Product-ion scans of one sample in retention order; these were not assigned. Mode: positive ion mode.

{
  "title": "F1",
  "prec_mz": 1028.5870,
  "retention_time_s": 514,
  "Mz": [226.948, 243.105, 265.963, 362.258, 365.136, 366.140, 367.140, 629.411, 685.431, 685.496, 686.441, 731.477, 1025.692],
  "I": [59, 47, 51, 47, 999, 257, 81, 43, 151, 47, 63, 51, 46]
}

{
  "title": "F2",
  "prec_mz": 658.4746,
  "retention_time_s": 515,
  "Mz": [138.127, 173.154, 174.167, 185.134, 317.165, 357.209, 369.258, 371.240, 399.235, 401.229, 402.239, 403.239, 429.284, 457.331, 487.332, 495.268, 543.389, 551.323, 558.422, 590.446, 591.443, 607.409, 619.433, 654.510, 654.943, 655.454, 655.561, 658.473],
  "I": [98, 235, 99, 142, 147, 99, 117, 122, 141, 999, 197, 116, 258, 152, 98, 124, 113, 99, 116, 111, 165, 106, 127, 116, 387, 328, 122, 605]
}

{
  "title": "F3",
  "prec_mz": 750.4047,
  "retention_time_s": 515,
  "Mz": [219.095, 271.078, 315.051, 335.076, 337.153, 388.208, 431.114, 471.145, 487.198, 631.427, 637.273, 653.317, 655.322, 669.471, 669.961, 670.242, 685.427, 686.435, 693.345, 694.343, 695.340, 696.334, 709.379, 710.385, 711.376, 712.380, 713.380, 748.507],
  "I": [53, 48, 48, 56, 48, 60, 45, 63, 44, 41, 49, 82, 46, 81, 73, 43, 119, 95, 197, 100, 102, 62, 999, 479, 639, 109, 87, 96]
}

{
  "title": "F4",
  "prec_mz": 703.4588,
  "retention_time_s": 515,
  "Mz": [158.963, 216.925, 226.951, 362.933, 365.139, 417.223, 430.911, 551.338, 607.392, 616.432, 636.505, 643.482, 663.454, 668.443, 668.954, 669.463, 669.845, 669.968, 670.465, 670.976, 674.331, 677.013, 699.505, 700.542, 701.493],
  "I": [59, 46, 186, 104, 98, 102, 60, 87, 96, 44, 41, 55, 169, 73, 56, 999, 51, 793, 291, 153, 52, 41, 51, 51, 317]
}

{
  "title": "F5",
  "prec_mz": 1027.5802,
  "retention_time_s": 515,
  "Mz": [226.950, 243.095, 265.965, 365.135, 366.139, 685.431, 686.437],
  "I": [66, 45, 40, 999, 243, 112, 60]
}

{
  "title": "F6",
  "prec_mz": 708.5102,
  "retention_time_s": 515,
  "Mz": [129.995, 138.148, 171.122, 230.093, 307.178, 327.075, 383.144, 429.291, 439.207, 495.264, 496.271, 530.327, 551.329, 552.325, 607.385, 608.397, 632.442, 663.445, 664.457, 669.457, 670.469, 670.966, 705.515, 705.811, 706.151, 706.219, 706.510, 706.858],
  "I": [170, 161, 176, 173, 205, 346, 603, 202, 668, 999, 539, 182, 679, 384, 636, 290, 234, 407, 337, 217, 261, 375, 211, 255, 416, 167, 290, 161]
}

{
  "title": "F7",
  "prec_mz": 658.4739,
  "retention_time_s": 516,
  "Mz": [173.153, 185.135, 214.156, 231.197, 233.174, 315.766, 361.205, 375.203, 376.208, 377.231, 387.268, 401.230, 402.236, 403.241, 428.297, 429.283, 430.287, 495.273, 503.342, 551.333, 594.431, 607.388, 654.517, 654.938, 655.458, 656.365, 656.469, 658.477],
  "I": [164, 93, 113, 77, 85, 52, 53, 53, 59, 69, 80, 999, 315, 144, 53, 78, 60, 158, 62, 93, 53, 66, 55, 198, 98, 59, 126, 364]
}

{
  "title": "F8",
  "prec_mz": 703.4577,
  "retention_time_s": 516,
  "Mz": [158.961, 226.953, 362.928, 365.131, 417.222, 430.917, 495.254, 551.332, 663.449, 668.965, 669.465, 669.968, 670.467, 670.975, 699.508, 701.496],
  "I": [66, 138, 89, 83, 93, 58, 71, 65, 63, 42, 999, 484, 277, 66, 47, 138]
}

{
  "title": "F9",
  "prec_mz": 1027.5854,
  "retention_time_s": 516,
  "Mz": [243.094, 365.136, 366.138, 367.142, 367.213, 685.435, 686.440, 687.432],
  "I": [46, 999, 344, 102, 58, 153, 52, 53]
}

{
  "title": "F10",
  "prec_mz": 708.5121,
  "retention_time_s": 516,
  "Mz": [241.971, 251.056, 307.109, 327.074, 365.144, 383.140, 429.253, 439.203, 440.207, 441.226, 449.278, 495.267, 496.272, 497.261, 551.327, 552.334, 553.328, 607.391, 608.405, 663.455, 669.978, 670.453, 670.958, 705.496, 705.548, 705.824, 706.489, 708.518],
  "I": [169, 219, 233, 300, 244, 366, 172, 999, 383, 200, 189, 963, 563, 172, 477, 230, 261, 636, 372, 619, 330, 233, 236, 827, 402, 239, 375, 205]
}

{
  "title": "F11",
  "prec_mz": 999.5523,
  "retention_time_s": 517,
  "Mz": [125.104, 205.080, 265.962, 289.195, 299.150, 333.214, 333.271, 335.184, 335.217, 337.105, 337.200, 337.295, 338.108, 339.114, 553.328, 563.421, 661.461, 685.438, 686.438, 689.453, 717.465, 962.196, 962.741, 988.728, 996.729, 997.652, 997.698, 997.739],
  "I": [63, 52, 72, 62, 51, 74, 63, 165, 174, 999, 105, 61, 234, 58, 52, 55, 51, 330, 135, 87, 55, 56, 52, 57, 62, 67, 86, 54]
}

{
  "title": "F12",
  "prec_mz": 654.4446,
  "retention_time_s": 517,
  "Mz": [129.059, 151.148, 158.965, 173.153, 185.022, 226.954, 233.080, 239.122, 241.105, 243.951, 244.187, 330.269, 339.249, 384.252, 399.208, 401.231, 402.235, 403.248, 411.365, 589.511, 623.951, 629.093, 651.419, 651.513, 652.445, 652.514, 652.571, 654.448],
  "I": [93, 98, 135, 253, 100, 129, 91, 96, 238, 100, 98, 96, 155, 106, 248, 999, 302, 95, 340, 93, 162, 96, 119, 392, 173, 323, 121, 573]
}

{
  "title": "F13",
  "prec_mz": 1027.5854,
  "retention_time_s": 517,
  "Mz": [158.963, 226.950, 365.136, 365.228, 366.140, 367.137, 499.379, 685.433, 686.437],
  "I": [72, 43, 999, 40, 206, 41, 47, 142, 127]
}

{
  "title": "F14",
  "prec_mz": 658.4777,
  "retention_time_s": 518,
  "Mz": [115.110, 173.151, 214.155, 231.194, 233.122, 249.919, 279.750, 301.218, 313.269, 377.219, 401.230, 402.233, 403.246, 411.362, 429.328, 484.849, 495.253, 495.370, 503.348, 551.327, 593.446, 607.383, 638.398, 655.460, 655.490, 655.949, 656.094, 658.475],
  "I": [88, 248, 55, 136, 65, 72, 57, 57, 55, 59, 999, 252, 100, 141, 61, 55, 99, 55, 56, 102, 97, 96, 55, 120, 154, 101, 87, 688]
}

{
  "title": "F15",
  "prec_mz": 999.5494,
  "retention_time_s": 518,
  "Mz": [107.014, 217.086, 252.968, 257.103, 271.143, 292.124, 319.182, 335.182, 335.208, 336.254, 337.104, 337.198, 338.109, 362.925, 372.029, 430.914, 451.373, 469.933, 527.285, 647.388, 685.434, 685.491, 686.436, 688.434, 916.121, 965.967, 996.678, 996.729],
  "I": [64, 61, 84, 87, 62, 64, 64, 77, 115, 105, 999, 141, 166, 75, 62, 84, 64, 91, 61, 65, 389, 70, 83, 76, 71, 71, 64, 147]
}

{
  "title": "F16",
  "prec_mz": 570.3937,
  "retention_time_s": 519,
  "Mz": [123.042, 146.060, 158.960, 171.979, 213.169, 226.951, 241.992, 269.225, 291.193, 301.170, 317.199, 318.174, 319.224, 341.309, 362.917, 363.927, 371.285, 379.317, 505.382, 566.885, 567.733, 568.425, 568.617, 570.395],
  "I": [75, 68, 89, 66, 60, 136, 73, 73, 138, 112, 61, 57, 75, 65, 57, 61, 62, 57, 129, 61, 64, 73, 73, 999]
}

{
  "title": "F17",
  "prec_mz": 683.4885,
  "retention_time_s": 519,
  "Mz": [119.076, 189.106, 210.123, 292.195, 301.210, 373.280, 387.814, 389.241, 396.418, 399.207, 399.238, 401.231, 402.230, 403.213, 429.265, 430.269, 433.323, 469.343, 534.356, 587.137, 593.989, 603.384, 661.908, 680.504, 680.533, 681.484, 681.533, 683.491],
  "I": [101, 103, 125, 111, 105, 136, 115, 164, 107, 103, 119, 999, 240, 138, 518, 142, 123, 109, 113, 103, 107, 111, 115, 107, 177, 220, 177, 325]
}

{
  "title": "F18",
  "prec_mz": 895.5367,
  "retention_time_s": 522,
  "Mz": [48.000, 119.089, 177.120, 197.975, 226.951, 263.199, 294.944, 311.087, 313.178, 314.179, 315.172, 317.925, 319.199, 353.191, 363.203, 365.138, 366.142, 403.205, 516.326, 553.387, 554.394, 569.342, 615.419, 643.381, 764.589, 844.093, 891.612, 893.632],
  "I": [176, 192, 230, 247, 544, 179, 183, 186, 602, 301, 205, 224, 269, 195, 416, 381, 237, 285, 215, 999, 592, 186, 247, 189, 183, 327, 375, 183]
}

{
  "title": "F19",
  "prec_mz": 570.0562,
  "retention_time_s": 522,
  "Mz": [111.042, 121.063, 158.965, 184.910, 216.936, 221.973, 226.956, 245.191, 261.127, 267.156, 285.167, 289.180, 295.952, 299.201, 313.170, 317.174, 329.152, 362.920, 378.322, 391.417, 495.351, 499.357, 502.565, 553.433, 566.898, 567.434, 568.359, 570.057],
  "I": [96, 96, 107, 144, 124, 102, 483, 98, 96, 113, 205, 194, 120, 91, 111, 102, 113, 91, 107, 102, 89, 115, 94, 102, 91, 120, 146, 999]
}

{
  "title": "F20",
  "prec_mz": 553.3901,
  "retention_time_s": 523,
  "Mz": [83.893, 109.100, 176.045, 213.006, 213.032, 217.112, 239.059, 255.041, 263.192, 264.199, 273.187, 282.277, 298.346, 301.199, 310.842, 311.285, 313.181, 314.184, 315.175, 315.254, 327.210, 375.199, 486.366, 512.087, 515.341, 551.367, 551.644, 553.391],
  "I": [152, 113, 102, 113, 132, 105, 119, 124, 199, 171, 179, 119, 119, 144, 116, 102, 999, 483, 108, 110, 119, 135, 152, 113, 108, 262, 160, 524]
}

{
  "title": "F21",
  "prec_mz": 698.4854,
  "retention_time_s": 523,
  "Mz": [158.958, 218.921, 226.952, 253.161, 259.205, 287.091, 293.185, 311.298, 362.925, 379.262, 401.940, 405.204, 417.226, 454.398, 631.425, 633.485, 669.463, 669.972, 673.025, 694.499, 695.502, 695.552, 695.805, 696.483, 696.517, 696.791, 696.962, 698.484],
  "I": [73, 43, 129, 47, 46, 44, 51, 68, 64, 55, 49, 47, 172, 44, 47, 46, 56, 73, 47, 49, 58, 64, 66, 78, 73, 53, 63, 999]
}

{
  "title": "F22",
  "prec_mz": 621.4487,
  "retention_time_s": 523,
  "Mz": [107.966, 110.065, 142.935, 145.100, 155.105, 158.958, 164.915, 177.096, 209.085, 209.112, 211.091, 212.090, 221.094, 225.842, 226.954, 313.188, 314.195, 317.188, 335.237, 362.243, 408.268, 433.339, 520.287, 531.427, 605.467, 618.440, 619.452, 621.449],
  "I": [58, 58, 65, 62, 72, 62, 67, 60, 87, 64, 232, 77, 61, 74, 70, 71, 61, 64, 60, 81, 70, 128, 62, 75, 72, 65, 475, 999]
}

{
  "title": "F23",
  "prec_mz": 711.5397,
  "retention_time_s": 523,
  "Mz": [142.936, 155.072, 164.920, 233.076, 234.074, 317.180, 365.187, 401.237, 417.223, 419.339, 427.247, 429.262, 429.283, 430.280, 431.292, 460.275, 483.356, 573.896, 643.425, 644.434, 645.454, 661.938, 673.515, 687.125, 695.484, 708.482, 709.556, 711.540],
  "I": [261, 162, 226, 967, 214, 220, 151, 284, 185, 174, 229, 203, 304, 153, 168, 162, 153, 156, 736, 324, 156, 214, 180, 168, 153, 171, 185, 999]
}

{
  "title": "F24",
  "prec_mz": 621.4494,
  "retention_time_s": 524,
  "Mz": [94.016, 142.933, 153.090, 163.097, 164.917, 170.135, 175.157, 202.958, 211.096, 215.074, 267.170, 291.183, 307.168, 313.190, 319.185, 320.761, 338.113, 348.268, 363.220, 365.138, 419.372, 434.352, 439.138, 600.448, 618.427, 618.473, 619.455, 621.450],
  "I": [40, 36, 37, 38, 54, 40, 39, 37, 68, 41, 36, 37, 37, 49, 63, 36, 37, 36, 100, 40, 36, 56, 39, 41, 78, 47, 210, 999]
}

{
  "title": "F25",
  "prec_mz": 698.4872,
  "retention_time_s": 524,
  "Mz": [90.987, 109.102, 186.127, 226.951, 261.142, 299.198, 361.242, 362.929, 415.022, 415.207, 417.225, 418.222, 423.863, 582.933, 587.508, 631.506, 642.933, 645.749, 693.034, 694.505, 694.544, 695.506, 695.962, 696.150, 696.465, 696.540, 696.611, 698.488],
  "I": [18, 19, 19, 29, 32, 18, 20, 25, 22, 19, 104, 19, 18, 22, 20, 25, 19, 29, 19, 18, 20, 75, 19, 19, 47, 41, 23, 999]
}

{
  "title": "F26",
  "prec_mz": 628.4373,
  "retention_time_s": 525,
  "Mz": [158.964, 217.095, 226.973, 231.268, 253.883, 317.173, 318.169, 342.078, 343.255, 347.227, 356.721, 373.278, 388.210, 420.872, 430.204, 498.175, 530.351, 548.440, 559.429, 570.403, 593.461, 596.740, 608.402, 610.940, 625.448, 625.937, 626.427, 628.446],
  "I": [142, 131, 125, 142, 142, 999, 240, 155, 153, 370, 136, 210, 144, 131, 128, 136, 128, 128, 163, 185, 123, 142, 172, 131, 351, 231, 278, 738]
}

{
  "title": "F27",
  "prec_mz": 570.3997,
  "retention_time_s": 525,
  "Mz": [102.863, 109.064, 129.989, 147.112, 158.960, 161.138, 167.935, 172.995, 226.950, 229.963, 265.952, 270.245, 278.106, 287.200, 291.190, 327.183, 367.135, 373.149, 427.428, 451.369, 506.885, 535.382, 539.064, 567.447, 568.451, 568.571, 570.392],
  "I": [65, 53, 67, 65, 115, 53, 69, 55, 53, 66, 55, 117, 57, 56, 92, 60, 61, 57, 62, 64, 57, 67, 61, 74, 59, 56, 999]
}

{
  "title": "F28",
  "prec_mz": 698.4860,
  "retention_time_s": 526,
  "Mz": [158.958, 219.091, 223.151, 226.951, 294.936, 317.171, 352.399, 362.928, 377.235, 417.221, 430.912, 622.068, 629.145, 629.454, 631.538, 643.027, 661.984, 672.880, 681.682, 684.723, 685.191, 687.838, 690.004, 695.467, 695.516, 695.962, 696.159, 698.486],
  "I": [11, 8, 9, 29, 11, 15, 9, 8, 12, 22, 13, 9, 9, 9, 13, 8, 9, 9, 10, 8, 12, 8, 9, 13, 10, 11, 9, 999]
}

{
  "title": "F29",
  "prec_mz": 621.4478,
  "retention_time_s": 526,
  "Mz": [51.052, 109.102, 158.966, 164.922, 184.781, 211.095, 235.206, 261.142, 265.958, 305.129, 305.175, 309.201, 329.000, 335.251, 338.247, 348.212, 362.236, 411.314, 422.234, 431.222, 433.339, 445.322, 577.434, 611.583, 618.409, 618.466, 619.452, 621.448],
  "I": [65, 60, 83, 92, 63, 168, 59, 60, 62, 89, 54, 64, 55, 53, 53, 63, 55, 60, 54, 53, 57, 67, 59, 84, 65, 79, 351, 999]
}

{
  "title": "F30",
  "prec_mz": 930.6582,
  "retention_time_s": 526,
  "Mz": [126.067, 158.959, 166.051, 226.948, 267.148, 289.959, 363.924, 393.225, 430.919, 447.898, 498.894, 581.457, 587.550, 589.447, 604.498, 624.595, 631.477, 674.903, 815.526, 843.594, 907.095, 925.639, 926.671, 927.685, 928.595, 928.682, 928.737, 930.655],
  "I": [65, 77, 71, 166, 138, 67, 71, 74, 96, 68, 67, 71, 71, 77, 70, 75, 81, 71, 68, 71, 67, 70, 131, 318, 91, 215, 152, 999]
}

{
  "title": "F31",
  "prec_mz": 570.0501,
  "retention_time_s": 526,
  "Mz": [121.091, 153.050, 158.965, 161.054, 173.084, 188.014, 215.121, 226.949, 270.243, 291.195, 294.944, 301.213, 327.220, 362.929, 409.353, 428.711, 456.350, 473.344, 486.355, 501.856, 505.779, 538.657, 559.390, 566.886, 567.329, 567.388, 567.446, 570.058],
  "I": [84, 64, 122, 81, 81, 65, 77, 145, 91, 128, 64, 77, 72, 78, 77, 64, 65, 67, 71, 65, 92, 68, 89, 77, 94, 84, 106, 999]
}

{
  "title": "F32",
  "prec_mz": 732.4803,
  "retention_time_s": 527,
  "Mz": [142.940, 158.965, 185.135, 226.953, 282.186, 294.944, 318.212, 321.259, 330.962, 430.906, 448.344, 519.312, 571.719, 697.482, 698.298, 698.484, 698.845, 698.988, 699.489, 699.989, 700.507, 705.818, 728.520, 728.657, 729.528, 729.988, 730.529, 730.591],
  "I": [73, 90, 58, 140, 64, 65, 58, 61, 63, 99, 62, 59, 65, 86, 57, 975, 57, 999, 390, 201, 85, 65, 77, 63, 349, 88, 131, 74]
}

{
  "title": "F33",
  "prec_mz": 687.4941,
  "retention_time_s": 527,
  "Mz": [115.108, 173.153, 214.156, 226.948, 233.177, 271.913, 289.235, 362.918, 377.226, 379.239, 401.230, 402.230, 403.250, 429.265, 429.337, 446.308, 487.380, 567.372, 621.518, 668.467, 683.454, 683.510, 683.958, 684.467, 684.970, 685.443, 685.501, 685.783],
  "I": [194, 406, 320, 184, 149, 141, 179, 169, 203, 254, 570, 297, 203, 139, 162, 149, 130, 175, 149, 143, 196, 143, 672, 292, 216, 999, 664, 130]
}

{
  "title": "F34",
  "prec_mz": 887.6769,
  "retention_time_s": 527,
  "Mz": [101.055, 129.986, 158.966, 164.920, 204.107, 205.014, 226.952, 234.131, 236.180, 237.959, 351.221, 367.260, 443.322, 545.333, 545.409, 575.619, 601.333, 629.396, 631.428, 673.461, 683.491, 748.004, 780.760, 883.847, 884.656, 885.639, 885.737, 887.681],
  "I": [72, 117, 74, 166, 73, 69, 98, 74, 81, 74, 76, 89, 73, 73, 84, 88, 89, 85, 121, 77, 70, 106, 72, 92, 89, 263, 78, 999]
}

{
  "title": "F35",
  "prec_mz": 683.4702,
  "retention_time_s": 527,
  "Mz": [109.066, 154.837, 173.154, 185.139, 221.148, 226.951, 231.201, 256.159, 261.147, 290.250, 362.233, 363.300, 371.054, 389.236, 401.179, 401.231, 402.234, 429.254, 517.356, 577.453, 659.801, 679.556, 680.470, 680.912, 681.473, 681.529, 681.955, 683.476],
  "I": [138, 127, 312, 239, 120, 166, 136, 122, 160, 124, 164, 124, 120, 120, 122, 807, 279, 202, 138, 216, 143, 145, 220, 124, 145, 307, 148, 999]
}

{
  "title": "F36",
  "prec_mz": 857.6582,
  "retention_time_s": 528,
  "Mz": [148.083, 158.964, 226.950, 252.971, 270.806, 337.053, 346.078, 373.241, 470.938, 513.312, 525.387, 526.401, 545.351, 545.409, 547.364, 556.117, 603.897, 733.345, 787.555, 790.570, 823.668, 825.535, 826.560, 831.212, 853.589, 854.671, 855.638, 857.660],
  "I": [134, 148, 140, 112, 121, 112, 112, 115, 110, 119, 119, 112, 119, 121, 159, 108, 108, 112, 134, 176, 119, 112, 117, 129, 178, 123, 318, 999]
}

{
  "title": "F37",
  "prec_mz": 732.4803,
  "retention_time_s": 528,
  "Mz": [226.954, 267.176, 285.850, 401.936, 430.910, 525.378, 525.410, 652.381, 697.474, 697.972, 698.488, 698.990, 699.489, 699.991, 700.481, 700.509, 706.203, 713.227, 728.537, 729.415, 729.535, 730.492, 730.531, 732.477],
  "I": [100, 42, 41, 47, 48, 55, 58, 42, 46, 48, 999, 743, 248, 144, 85, 63, 48, 40, 40, 58, 93, 94, 111, 51]
}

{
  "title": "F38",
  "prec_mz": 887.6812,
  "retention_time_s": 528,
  "Mz": [107.969, 186.119, 226.955, 269.111, 341.059, 362.928, 365.139, 465.319, 486.891, 515.351, 561.397, 603.344, 604.362, 624.094, 629.403, 630.409, 631.414, 634.425, 747.537, 748.028, 779.167, 795.673, 854.467, 883.664, 884.669, 885.633, 885.688, 887.679],
  "I": [64, 59, 95, 72, 59, 102, 83, 65, 62, 66, 88, 77, 77, 65, 126, 84, 152, 60, 159, 64, 70, 76, 65, 126, 69, 223, 166, 999]
}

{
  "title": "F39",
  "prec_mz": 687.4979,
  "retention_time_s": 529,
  "Mz": [115.113, 149.130, 173.155, 200.944, 233.175, 271.928, 357.894, 371.243, 399.135, 401.227, 402.233, 403.239, 427.293, 429.258, 429.273, 485.354, 612.932, 619.486, 655.931, 664.453, 683.465, 683.523, 683.965, 684.484, 685.439, 685.497, 685.973, 687.495],
  "I": [124, 115, 278, 126, 119, 173, 122, 115, 113, 274, 200, 171, 148, 251, 258, 198, 111, 111, 122, 117, 258, 169, 435, 451, 999, 595, 144, 645]
}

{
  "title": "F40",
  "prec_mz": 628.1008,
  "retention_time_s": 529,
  "Mz": [207.121, 226.949, 265.959, 289.140, 295.040, 317.169, 345.206, 348.239, 354.935, 355.037, 360.256, 371.214, 371.257, 373.278, 394.093, 500.295, 527.461, 544.387, 563.431, 583.457, 585.449, 603.751, 609.432, 624.074, 624.472, 625.463, 626.467, 628.102],
  "I": [169, 214, 208, 154, 142, 329, 376, 160, 169, 172, 142, 136, 163, 178, 178, 145, 145, 145, 151, 151, 193, 151, 160, 148, 139, 219, 261, 999]
}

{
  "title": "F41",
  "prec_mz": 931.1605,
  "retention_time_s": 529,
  "Mz": [201.104, 226.952, 232.916, 253.177, 285.057, 333.939, 355.078, 363.923, 365.282, 396.394, 430.908, 441.780, 477.329, 797.654, 801.579, 817.346, 843.578, 846.181, 876.539, 912.075, 926.671, 927.652, 927.663, 927.705, 928.647, 928.670, 928.711, 931.164],
  "I": [91, 227, 93, 86, 89, 101, 103, 100, 94, 96, 131, 98, 87, 101, 87, 87, 107, 89, 96, 98, 124, 250, 253, 197, 197, 178, 168, 999]
}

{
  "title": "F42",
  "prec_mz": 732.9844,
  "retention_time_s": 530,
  "Mz": [226.951, 697.625, 698.490, 698.989, 699.490, 699.991, 700.461, 700.497, 729.530, 730.532],
  "I": [133, 48, 999, 712, 354, 138, 49, 60, 106, 70]
}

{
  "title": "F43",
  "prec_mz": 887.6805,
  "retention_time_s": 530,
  "Mz": [158.966, 198.990, 226.952, 334.027, 344.871, 362.928, 367.147, 392.863, 435.272, 487.287, 518.136, 523.869, 537.898, 605.382, 629.404, 631.402, 632.425, 717.292, 792.329, 845.107, 852.632, 864.571, 884.671, 884.968, 885.633, 885.705, 885.838, 887.680],
  "I": [81, 80, 110, 70, 88, 98, 65, 75, 65, 76, 69, 74, 75, 67, 107, 95, 85, 82, 66, 69, 81, 76, 140, 74, 244, 102, 85, 999]
}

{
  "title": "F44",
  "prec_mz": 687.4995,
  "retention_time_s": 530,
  "Mz": [164.921, 173.156, 185.137, 214.161, 226.956, 233.173, 271.918, 289.244, 362.924, 369.268, 401.246, 402.235, 403.243, 405.261, 428.243, 431.286, 453.946, 485.359, 617.419, 666.796, 666.855, 683.455, 683.971, 684.476, 684.965, 685.434, 685.498, 687.505],
  "I": [353, 758, 234, 253, 279, 412, 253, 342, 219, 304, 386, 375, 271, 230, 238, 230, 249, 227, 279, 279, 342, 390, 668, 312, 405, 973, 999, 665]
}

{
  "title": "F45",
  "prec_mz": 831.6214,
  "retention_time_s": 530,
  "Mz": [149.053, 173.151, 185.144, 226.953, 256.883, 265.978, 314.080, 348.284, 427.285, 433.262, 478.817, 485.353, 513.311, 552.350, 625.467, 630.405, 698.493, 702.434, 717.516, 771.456, 783.849, 811.568, 827.635, 828.576, 828.666, 829.601, 830.120, 831.611],
  "I": [92, 87, 95, 121, 97, 99, 104, 88, 92, 125, 97, 92, 88, 109, 88, 99, 95, 94, 102, 88, 90, 137, 130, 130, 121, 243, 142, 999]
}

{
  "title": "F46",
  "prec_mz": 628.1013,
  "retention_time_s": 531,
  "Mz": [129.994, 158.965, 195.101, 199.150, 226.956, 248.244, 265.146, 284.990, 294.931, 320.188, 321.250, 326.970, 344.192, 345.207, 346.213, 348.219, 359.223, 557.447, 561.327, 561.878, 596.416, 624.418, 624.741, 625.473, 625.925, 625.974, 626.486, 628.101],
  "I": [89, 213, 67, 68, 73, 73, 70, 67, 71, 68, 67, 68, 104, 120, 71, 83, 74, 77, 76, 79, 67, 70, 77, 126, 82, 77, 115, 999]
}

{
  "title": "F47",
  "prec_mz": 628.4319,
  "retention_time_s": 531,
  "Mz": [125.058, 143.092, 194.798, 217.164, 226.952, 243.097, 255.937, 315.151, 343.179, 353.071, 423.985, 451.309, 484.379, 521.435, 563.443, 611.367, 624.247, 624.919, 625.062, 625.469, 625.496, 625.549, 625.950, 626.401, 626.440, 626.472, 626.551, 628.435],
  "I": [80, 105, 78, 94, 126, 105, 89, 87, 85, 80, 100, 100, 82, 107, 82, 87, 82, 94, 92, 201, 180, 123, 112, 98, 164, 117, 126, 999]
}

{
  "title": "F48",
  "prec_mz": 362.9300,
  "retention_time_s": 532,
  "Mz": [158.967, 164.813, 212.093, 214.183, 226.952, 243.108, 247.100, 249.146, 252.121, 259.941, 271.778, 275.327, 282.898, 293.177, 294.169, 295.186, 297.130, 302.190, 307.098, 317.159, 327.840, 329.217, 336.126, 336.895, 347.882, 361.191, 361.228, 361.261],
  "I": [349, 209, 189, 301, 999, 184, 175, 155, 160, 296, 213, 247, 252, 213, 194, 199, 165, 145, 150, 155, 141, 160, 179, 165, 223, 160, 344, 301]
}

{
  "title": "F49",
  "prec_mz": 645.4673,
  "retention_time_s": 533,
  "Mz": [53.983, 158.964, 164.922, 172.034, 174.941, 207.808, 226.955, 233.078, 249.080, 283.882, 341.198, 349.393, 361.202, 373.157, 386.233, 387.140, 389.234, 390.230, 392.255, 488.321, 513.379, 555.470, 624.436, 625.127, 642.461, 643.062, 643.464, 645.460],
  "I": [146, 213, 143, 181, 159, 146, 162, 213, 156, 185, 178, 172, 255, 159, 172, 143, 261, 213, 150, 181, 197, 159, 197, 156, 274, 175, 150, 999]
}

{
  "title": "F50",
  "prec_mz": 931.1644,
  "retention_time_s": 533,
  "Mz": [226.952, 255.158, 263.125, 267.146, 269.113, 353.023, 362.933, 363.212, 365.142, 430.910, 566.879, 652.369, 660.807, 801.020, 820.554, 843.582, 846.520, 859.646, 859.699, 900.376, 923.984, 927.281, 927.666, 927.784, 928.148, 928.624, 928.702, 931.153],
  "I": [229, 117, 112, 173, 112, 138, 194, 170, 124, 126, 159, 119, 121, 119, 135, 121, 131, 114, 133, 119, 142, 128, 420, 131, 161, 275, 357, 999]
}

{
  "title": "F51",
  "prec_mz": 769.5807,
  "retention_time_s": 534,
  "Mz": [109.062, 158.857, 158.967, 159.125, 211.127, 226.951, 265.959, 313.689, 349.242, 362.921, 369.208, 385.263, 484.273, 485.289, 486.310, 487.306, 488.320, 511.333, 514.312, 515.335, 593.462, 698.988, 701.555, 722.029, 749.815, 766.574, 767.599, 769.579],
  "I": [112, 112, 395, 116, 116, 319, 181, 125, 112, 140, 145, 120, 118, 210, 172, 187, 143, 170, 116, 214, 116, 214, 138, 118, 114, 125, 379, 999]
}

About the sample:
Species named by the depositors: Homo sapiens
Instrument: maXis
Preparation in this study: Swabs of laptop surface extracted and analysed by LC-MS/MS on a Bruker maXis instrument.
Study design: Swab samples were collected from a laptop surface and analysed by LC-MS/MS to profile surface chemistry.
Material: laptop surface swab
Setting: laptop surface
Title: laptop v3
Tags: Laptop
Accession: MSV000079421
